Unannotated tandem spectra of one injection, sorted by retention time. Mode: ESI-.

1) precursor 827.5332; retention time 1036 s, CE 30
<peaks>
100.9335 [100]
152.0622 [12]
158.9752 [55]
203.0917 [16]
208.7670 [11]
281.2481 [22]
295.2650 [31]
296.2673 [15]
313.2479 [10]
325.4002 [11]
403.2713 [10]
496.4164 [16]
745.5812 [17]
</peaks>

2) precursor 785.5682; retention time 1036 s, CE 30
<peaks>
92.0185 [20]
100.9340 [76]
101.9339 [33]
102.9320 [32]
158.9762 [48]
168.0431 [100]
</peaks>

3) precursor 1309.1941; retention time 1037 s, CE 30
<peaks>
228.1573 [64]
246.8186 [100]
307.6932 [60]
591.2365 [63]
</peaks>

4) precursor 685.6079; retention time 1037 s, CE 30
<peaks>
127.0391 [8]
131.0669 [8]
403.7504 [10]
510.7820 [9]
623.5857 [10]
624.5851 [11]
625.5921 [100]
</peaks>

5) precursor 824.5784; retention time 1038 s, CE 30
<peaks>
127.8378 [9]
145.8565 [10]
201.0762 [10]
267.1723 [9]
281.2491 [100]
295.2660 [29]
303.2344 [11]
509.4398 [10]
742.5891 [23]
</peaks>

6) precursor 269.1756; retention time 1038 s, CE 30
<peaks>
50.2305 [50]
66.3480 [47]
73.5953 [55]
118.5313 [50]
269.1797 [100]
</peaks>

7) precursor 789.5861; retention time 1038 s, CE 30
<peaks>
93.1264 [11]
121.0293 [100]
224.0506 [10]
521.3295 [13]
</peaks>

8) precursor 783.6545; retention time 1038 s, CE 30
<peaks>
100.9334 [100]
101.9340 [24]
158.9751 [69]
159.9765 [21]
563.4290 [8]
667.9779 [8]
</peaks>

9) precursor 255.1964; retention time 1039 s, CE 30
<peaks>
173.0452 [14]
255.1982 [100]
</peaks>

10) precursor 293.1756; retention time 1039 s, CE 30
<peaks>
61.9884 [45]
82.0659 [39]
193.1601 [100]
293.1778 [60]
</peaks>

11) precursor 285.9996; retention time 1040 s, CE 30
<peaks>
59.0139 [100]
100.9605 [25]
103.9682 [25]
187.9753 [23]
</peaks>

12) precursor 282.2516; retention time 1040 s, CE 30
<peaks>
60.2463 [8]
105.5097 [7]
108.5618 [7]
176.9055 [8]
201.0254 [17]
237.5726 [8]
282.2523 [100]
</peaks>

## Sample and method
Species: Caenorhabditis elegans
Instrument: Thermo Orbitrap ID-X Tribrid
Material: whole worms (day 1 adults)
Time: day 1 adult
Medium: NGM plates with OP50, 51 mM NaCl
Method: negative mode lipidomics, C18
Genotype: osm-8(dr170) mutant
Sample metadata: sample source: C.Elegans tissue
Data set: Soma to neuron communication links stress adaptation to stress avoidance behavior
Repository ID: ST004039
